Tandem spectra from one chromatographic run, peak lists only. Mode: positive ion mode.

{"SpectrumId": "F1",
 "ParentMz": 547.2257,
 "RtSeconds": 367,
 "mass_to_charge": [487.8073,289.9207,517.1509,340.2844,302.1449,371.1475,481.1487,209.0409,357.1602,374.1596,465.2302,115.9591],
 "intensity": [100,82,67,63,61,60,58,51,51,44,44,39]}

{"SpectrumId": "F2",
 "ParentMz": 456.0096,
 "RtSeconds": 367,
 "mass_to_charge": [371.1634,116.0684,244.0669,308.1944,390.1809,135.0003,246.0324,176.0683,373.1591,433.2639,369.1410,372.1562,372.4522],
 "intensity": [100,39,36,36,36,34,33,32,30,30,28,26,8]}

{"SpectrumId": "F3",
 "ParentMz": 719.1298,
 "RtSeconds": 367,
 "mass_to_charge": [371.1584,372.1691,373.1649,299.1977,346.3061,300.8110,228.9577,243.9425,511.1308,265.9632,565.1316,220.9402,307.1018,653.3358,135.0049,389.1751,471.1429,148.1491,716.4573,296.0869,547.2910,295.1971,693.8958,279.8933,226.9414,373.3093,414.9845,412.1957],
 "intensity": [100,42,33,27,26,24,22,22,22,22,22,21,20,20,20,20,20,19,19,19,19,18,17,17,16,16,16,14]}

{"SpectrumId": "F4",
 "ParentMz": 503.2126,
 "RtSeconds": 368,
 "mass_to_charge": [261.1139,273.1126,340.0681,337.1273,141.0703,140.9592,315.0138,383.1642,396.1322,253.1831,270.0132,145.0168,322.8867,372.1607,420.1702,450.8594,250.0577,398.1113,459.2102,307.1578,316.9419,371.1632,401.1829,459.1804,432.1754,171.1543,315.1904,496.3018],
 "intensity": [100,95,95,93,91,89,82,78,76,71,71,67,65,65,65,64,60,56,55,53,49,49,49,49,33,29,22,9]}

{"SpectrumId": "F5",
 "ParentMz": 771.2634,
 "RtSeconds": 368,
 "mass_to_charge": [273.0370,120.9869,369.8759,226.9506,382.8370,607.1519,288.9322,635.2060,360.1948,372.1684,397.9644,183.8265,446.8873,507.2958,686.0703,158.9546,451.2863,627.0262,757.6703,237.0294,768.0100,371.1439,685.2104,566.1213,629.4156,769.7510,374.0059,487.0915],
 "intensity": [100,92,92,90,88,88,86,84,82,80,80,78,78,78,78,76,76,76,75,73,73,71,71,65,65,61,59,59]}

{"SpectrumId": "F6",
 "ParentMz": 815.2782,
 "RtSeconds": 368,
 "mass_to_charge": [357.1606,336.9665,391.1765,105.0681,126.0877,371.1569,556.3895,636.1896,333.9046,386.1698,720.2239,770.3007,626.8518,411.1380,456.8079,500.7722,301.0633,134.9977,402.9228,543.0951,729.3917,175.0322,258.0484,423.2232,519.2626,482.7745,509.3824,757.2321],
 "intensity": [100,71,66,64,63,63,61,60,57,57,57,57,56,54,54,53,51,49,49,49,49,46,46,46,46,44,44,44]}

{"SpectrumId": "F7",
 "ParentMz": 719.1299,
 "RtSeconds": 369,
 "mass_to_charge": [371.1614,107.9684,395.9975,382.8720,366.9116,411.8971,365.1448,373.1558,155.0940,717.4278,317.9241,301.0564,374.1522,554.2649,641.0632,659.3989,245.1846,277.2030,548.2510,638.3558,172.9608,372.1608,649.4910,717.3318,315.2258,368.1134,439.2127,503.1400],
 "intensity": [100,31,31,26,25,24,22,21,20,20,20,19,18,18,18,18,17,17,17,17,17,17,16,16,16,16,15,15]}

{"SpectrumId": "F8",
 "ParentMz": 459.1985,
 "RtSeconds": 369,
 "mass_to_charge": [357.1191,265.0813,342.2516,211.8792,389.1596,393.0878,372.0876,337.1162,348.2758,314.7736,371.1515,145.0287,310.9961,366.1608,372.1644,221.9206,457.2546,254.9723,451.9672,165.0594,220.9019,346.0990,433.1978,457.3439,255.0550,373.1634,387.2852,409.1548],
 "intensity": [100,88,86,78,75,69,68,61,61,59,59,58,58,58,58,56,54,53,53,51,51,51,51,49,47,46,44,41]}

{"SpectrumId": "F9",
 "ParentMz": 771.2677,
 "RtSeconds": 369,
 "mass_to_charge": [291.0776,128.9509,250.1835,215.0925,371.1613,431.1043,419.1671,479.2474,292.1652,685.3353,244.1323,245.1222,586.4547,733.3260,321.1442,449.0819,454.1700,621.0947,451.7514,676.3512,302.8859,683.7367,501.1107,591.6667,725.8536,745.1224,330.9761,756.8541],
 "intensity": [100,71,70,69,63,63,61,59,56,54,53,53,53,53,51,49,47,47,46,46,44,44,43,43,43,43,41,41]}

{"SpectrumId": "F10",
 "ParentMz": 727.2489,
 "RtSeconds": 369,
 "mass_to_charge": [373.1788,155.0656,344.9414,288.1347,372.1606,200.1063,439.9721,387.1168,241.0912,385.1808,243.1196,371.1638,347.0697,680.0519,724.4816,371.1497,243.9551,258.1442,377.2150,390.1732,399.1781,443.2008,638.5208,643.3428,244.1354,556.7838,584.7786,639.0540],
 "intensity": [100,94,92,90,90,88,86,84,82,78,74,74,72,72,72,64,62,62,62,62,62,62,62,62,56,56,56,56]}

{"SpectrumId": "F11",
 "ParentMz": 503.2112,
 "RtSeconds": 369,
 "mass_to_charge": [371.1562,384.1552,382.1183,397.1190,401.1867,347.0549,433.1854,259.0276,329.0238,344.2464,381.0982,199.1190,375.0689,500.3001,374.0713,241.0233,365.1447,291.3323,389.8274,447.2954,288.2560,411.4164],
 "intensity": [100,91,78,75,73,71,71,65,62,58,58,56,51,49,47,45,45,44,33,31,9,9]}

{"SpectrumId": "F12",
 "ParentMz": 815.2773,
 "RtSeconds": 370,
 "mass_to_charge": [811.6848,606.8183,371.1559,704.9918,379.1038,715.7867,158.9621,518.8447,581.0833,298.9191,456.1360,654.8275,269.0068,300.8906,510.8207,680.7735,716.0689,227.1005,399.1801,527.2569,385.1965,387.1246,461.3065,644.8378,719.0278,729.3700,372.1807,572.8798],
 "intensity": [100,91,89,85,83,80,78,78,78,76,76,76,72,72,72,72,70,67,67,67,65,65,65,65,65,65,63,63]}

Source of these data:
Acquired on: maXis
This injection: material: natural product library compound MLS001158712; method: Bruker maXis qTOF, positive ESI, C18 reversed phase LC-MS/MS; run type: standard
Study: NIH Natural Products Library
Repository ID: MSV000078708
